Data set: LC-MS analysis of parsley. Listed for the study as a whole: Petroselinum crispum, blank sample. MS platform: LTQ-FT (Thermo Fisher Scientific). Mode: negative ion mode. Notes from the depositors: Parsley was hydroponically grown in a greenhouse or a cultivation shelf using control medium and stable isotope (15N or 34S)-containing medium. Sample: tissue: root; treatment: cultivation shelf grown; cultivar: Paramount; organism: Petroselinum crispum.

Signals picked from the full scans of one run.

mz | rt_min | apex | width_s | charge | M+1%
813.208 | 37.71 | 3.8e4 | 21 | - | -
573.177 | 37.71 | 2.5e4 | 48 | - | -
1121.408 | 37.71 | 2.3e4 | 23 | 1 | 78
671.220 | 37.71 | 2.0e4 | 48 | - | -
479.156 | 37.71 | 1.9e4 | 28 | - | -
863.292 | 37.71 | 1.3e4 | 29 | - | -
387.166 | 37.78 | 3.5e4 | 20 | - | -
325.093 | 37.78 | 3.0e4 | 33 | - | -
375.159 | 37.78 | 2.4e4 | 43 | - | -
563.137 | 37.78 | 2.3e4 | 11 | - | -
725.193 | 37.78 | 2.3e4 | 15 | - | -
437.167 | 37.78 | 2.2e4 | 23 | - | -
697.235 | 37.78 | 1.8e4 | 24 | - | -
285.043 | 37.78 | 1.5e4 | 42 | - | -
363.117 | 37.78 | 1.3e4 | 15 | - | -
779.286 | 37.78 | 1.2e4 | 48 | - | -
533.188 | 37.84 | 5.3e4 | 19 | - | -
677.227 | 37.84 | 4.3e4 | 15 | - | -
259.119 | 37.84 | 1.5e4 | 16 | - | -
854.241 | 37.84 | 1.1e4 | 15 | - | -
613.212 | 37.89 | 3.8e4 | 39 | - | -
603.193 | 37.89 | 3.6e4 | 24 | 1 | 35
335.135 | 37.89 | 1.6e4 | 46 | - | -
525.162 | 37.96 | 5.3e4 | 38 | - | -
433.171 | 37.96 | 3.0e4 | 25 | - | -
435.187 | 37.96 | 2.9e4 | 25 | - | -
1085.370 | 37.96 | 2.3e4 | 33 | - | -
629.211 | 37.96 | 2.2e4 | 25 | - | -
599.162 | 37.96 | 1.9e4 | 20 | - | -
403.122 | 37.96 | 1.6e4 | 29 | - | -
421.044 | 37.96 | 1.4e4 | 34 | - | -
605.214 | 37.96 | 1.1e4 | 16 | - | -
461.209 | 37.96 | 1.1e4 | 27 | - | -
518.843 | 37.96 | 6.7e3 | 24 | - | -
565.156 | 38.04 | 3.4e4 | 25 | - | -
899.357 | 38.04 | 3.4e4 | 18 | - | -
399.129 | 38.04 | 1.3e4 | 27 | - | -
387.130 | 38.04 | 1.0e4 | 18 | - | -
375.129 | 38.12 | 3.4e4 | 27 | - | -
713.226 | 38.12 | 2.3e4 | 27 | - | -
667.237 | 38.12 | 2.0e4 | 24 | - | -
962.263 | 38.12 | 1.3e4 | 51 | - | -
428.119 | 38.12 | 1.1e4 | 26 | - | -
1039.366 | 38.12 | 9.6e3 | 27 | - | -
1043.390 | 38.12 | 7.7e3 | 20 | - | -
1089.385 | 38.20 | 5.5e4 | 20 | - | -
600.194 | 38.20 | 5.5e4 | 53 | 1 | 23
597.183 | 38.20 | 4.6e4 | 32 | 1 | 26
927.314 | 38.20 | 3.2e4 | 20 | - | -
1041.379 | 38.20 | 3.1e4 | 20 | - | -
681.164 | 38.20 | 2.0e4 | 27 | - | -
519.220 | 38.20 | 1.7e4 | 27 | - | -
500.105 | 38.20 | 1.2e4 | 26 | - | -
617.211 | 38.20 | 1.2e4 | 21 | - | -
517.157 | 38.29 | 5.4e4 | 27 | - | -
521.190 | 38.29 | 2.5e4 | 27 | - | -
483.209 | 38.29 | 1.2e4 | 31 | - | -
288.041 | 38.29 | 1.2e4 | 31 | - | -
435.060 | 38.29 | 7.0e3 | 41 | - | -
315.054 | 38.40 | 3.9e4 | 32 | - | -
711.213 | 38.40 | 2.8e4 | 26 | 1 | 41
617.134 | 38.40 | 2.4e4 | 26 | - | -
441.107 | 38.40 | 1.8e4 | 31 | - | -
565.251 | 38.40 | 1.6e4 | 36 | - | -
557.151 | 38.40 | 1.3e4 | 17 | - | -
321.155 | 38.40 | 1.2e4 | 27 | - | -
846.074 | 38.40 | 7.5e3 | 36 | - | -
327.108 | 38.48 | 6.9e4 | 21 | - | -
619.190 | 38.48 | 2.3e4 | 31 | - | -
433.208 | 38.48 | 1.4e4 | 22 | - | -
414.088 | 38.48 | 6.8e3 | 28 | - | -
747.196 | 38.57 | 6.7e4 | 20 | 1 | 37
612.164 | 38.57 | 3.5e4 | 51 | - | -
221.049 | 38.57 | 2.6e4 | 30 | - | -
363.166 | 38.57 | 1.8e4 | 30 | - | -
563.236 | 38.57 | 1.5e4 | 38 | - | -
1053.344 | 38.57 | 1.4e4 | 24 | - | -
575.159 | 38.57 | 1.2e4 | 41 | - | -
759.235 | 38.57 | 1.1e4 | 45 | - | -
591.267 | 38.57 | 8.8e3 | 27 | - | -
535.238 | 38.57 | 6.7e3 | 26 | - | -
649.233 | 38.64 | 2.6e4 | 41 | - | -
581.188 | 38.64 | 1.8e4 | 54 | - | -
341.088 | 38.64 | 1.6e4 | 26 | - | -
549.183 | 38.64 | 1.5e4 | 34 | - | -
679.235 | 38.73 | 6.7e4 | 21 | 1 | 38
499.203 | 38.73 | 5.6e4 | 18 | 1 | 18
699.250 | 38.73 | 4.1e4 | 45 | 1 | 44
411.132 | 38.73 | 4.1e4 | 38 | 1 | 17
674.226 | 38.73 | 2.5e4 | 29 | 1 | 39
448.181 | 38.73 | 1.9e4 | 18 | - | -
514.229 | 38.73 | 1.0e4 | 18 | - | -
523.203 | 38.80 | 4.1e4 | 29 | 1 | 53
461.130 | 38.80 | 2.4e4 | 24 | - | -
603.157 | 38.80 | 1.8e4 | 24 | - | -
427.182 | 38.86 | 9.6e4 | 18 | 1 | 18
497.224 | 38.86 | 7.5e4 | 75 | 1 | 26
391.107 | 38.86 | 6.3e4 | 24 | 1 | 17
567.228 | 38.86 | 3.5e4 | 18 | - | -
381.177 | 38.86 | 2.9e4 | 18 | - | -
357.118 | 38.86 | 1.8e4 | 18 | - | -
721.220 | 38.86 | 1.1e4 | 24 | - | -
747.084 | 38.86 | 9.7e3 | 50 | - | -
560.325 | 38.86 | 8.7e3 | 55 | - | -
487.145 | 38.92 | 9.3e4 | 24 | 1 | 22
651.156 | 38.92 | 8.2e4 | 20 | 1 | 30
461.203 | 38.92 | 3.1e4 | 18 | - | -
499.143 | 38.92 | 2.7e4 | 28 | 1 | 29
391.160 | 38.92 | 2.0e4 | 24 | - | -
562.952 | 38.92 | 1.2e4 | 20 | - | -
543.135 | 38.92 | 1.2e4 | 65 | - | -
305.106 | 38.92 | 8.8e3 | 14 | - | -
305.069 | 38.97 | 6.0e4 | 48 | - | -
535.166 | 38.97 | 4.2e4 | 24 | - | -
489.162 | 38.97 | 3.5e4 | 20 | - | -
537.195 | 38.97 | 2.0e4 | 24 | - | -
345.155 | 38.97 | 1.2e4 | 24 | - | -
525.221 | 38.97 | 1.1e4 | 33 | - | -
425.114 | 38.97 | 1.0e4 | 38 | - | -
433.207 | 38.97 | 9.6e3 | 28 | - | -
811.192 | 39.04 | 8.9e4 | 21 | 1 | 42
975.323 | 39.04 | 2.0e4 | 21 | - | -
609.275 | 39.04 | 1.2e4 | 28 | - | -
605.171 | 39.04 | 1.2e4 | 20 | - | -
617.166 | 39.04 | 1.0e4 | 22 | - | -
593.280 | 39.04 | 9.5e3 | 32 | - | -
419.192 | 39.04 | 8.8e3 | 28 | - | -
518.845 | 39.04 | 7.2e3 | 29 | - | -
570.211 | 39.04 | 7.1e3 | 18 | - | -
633.250 | 39.12 | 8.6e4 | 22 | 1 | 30
583.203 | 39.12 | 4.9e4 | 28 | 1 | 18
463.252 | 39.12 | 2.9e4 | 21 | - | -
579.189 | 39.12 | 2.7e4 | 18 | - | -
679.147 | 39.12 | 2.7e4 | 18 | - | -
519.210 | 39.12 | 2.0e4 | 56 | - | -
431.120 | 39.12 | 1.9e4 | 21 | - | -
728.254 | 39.12 | 1.2e4 | 21 | - | -
498.160 | 39.20 | 2.8e4 | 22 | - | -
573.183 | 39.20 | 1.9e4 | 18 | - | -
451.136 | 39.20 | 1.5e4 | 21 | - | -
561.206 | 39.20 | 1.1e4 | 25 | - | -
771.200 | 39.27 | 2.5e4 | 21 | - | -
681.165 | 39.27 | 1.8e4 | 19 | - | -
511.233 | 39.27 | 1.8e4 | 49 | - | -
379.066 | 39.27 | 1.2e4 | 17 | - | -
479.123 | 39.27 | 1.2e4 | 15 | - | -
387.164 | 39.27 | 6.4e3 | 21 | - | -
721.232 | 39.33 | 4.6e4 | 25 | 1 | 38
379.197 | 39.33 | 4.0e4 | 15 | - | -
629.205 | 39.33 | 2.0e4 | 19 | - | -
593.209 | 39.39 | 4.0e4 | 43 | 1 | 33
1391.446 | 39.39 | 2.2e4 | 17 | - | -
337.151 | 39.39 | 1.9e4 | 16 | - | -
995.280 | 39.39 | 1.9e4 | 16 | - | -
758.212 | 39.39 | 1.5e4 | 15 | - | -
572.145 | 39.39 | 1.3e4 | 20 | - | -
611.164 | 39.39 | 1.1e4 | 16 | - | -
495.205 | 39.39 | 9.3e3 | 40 | - | -
623.181 | 39.39 | 7.8e3 | 31 | - | -
527.129 | 39.39 | 6.9e3 | 28 | - | -
787.266 | 39.44 | 7.2e4 | 20 | 1 | 42
751.230 | 39.44 | 6.4e4 | 20 | 1 | 32
560.141 | 39.44 | 2.2e4 | 24 | - | -
967.425 | 39.44 | 1.9e4 | 99 | - | -
607.183 | 39.44 | 1.9e4 | 20 | - | -
780.271 | 39.44 | 1.7e4 | 39 | - | -
501.036 | 39.44 | 1.4e4 | 43 | - | -
1203.414 | 39.49 | 9.1e4 | 16 | 1 | 55
501.161 | 39.49 | 4.0e4 | 20 | - | -
1159.428 | 39.49 | 2.6e4 | 16 | - | -
959.690 | 39.49 | 1.5e4 | 68 | - | -
359.135 | 39.49 | 1.4e4 | 16 | - | -
597.137 | 39.49 | 1.2e4 | 13 | - | -
467.119 | 39.54 | 7.1e4 | 24 | - | -
665.137 | 39.54 | 6.3e4 | 16 | 1 | 34
779.275 | 39.54 | 4.4e4 | 63 | 1 | 45
299.059 | 39.54 | 4.2e4 | 32 | - | -
579.190 | 39.54 | 3.2e4 | 13 | - | -
526.217 | 39.54 | 2.3e4 | 24 | - | -
598.240 | 39.54 | 2.0e4 | 21 | - | -
381.082 | 39.54 | 1.5e4 | 24 | - | -
403.162 | 39.54 | 1.5e4 | 22 | - | -
747.250 | 39.54 | 1.4e4 | 28 | - | -
592.258 | 39.54 | 1.0e4 | 24 | - | -
975.311 | 39.60 | 6.5e4 | 15 | - | -
807.254 | 39.60 | 6.0e4 | 16 | - | -
463.219 | 39.60 | 4.5e4 | 24 | - | -
329.070 | 39.60 | 2.5e4 | 32 | - | -
361.150 | 39.60 | 1.8e4 | 15 | - | -
1124.142 | 39.60 | 1.5e4 | 32 | - | -
563.834 | 39.60 | 1.1e4 | 26 | - | -
1027.362 | 39.66 | 4.3e4 | 23 | - | -
447.151 | 39.66 | 3.1e4 | 32 | - | -
648.217 | 39.66 | 3.1e4 | 15 | - | -
570.226 | 39.66 | 2.8e4 | 26 | - | -
612.650 | 39.66 | 2.1e4 | 109 | - | -
517.721 | 39.66 | 2.1e4 | 119 | - | -
443.120 | 39.66 | 1.7e4 | 25 | - | -
455.083 | 39.66 | 1.7e4 | 29 | - | -
327.109 | 39.66 | 1.5e4 | 29 | - | -
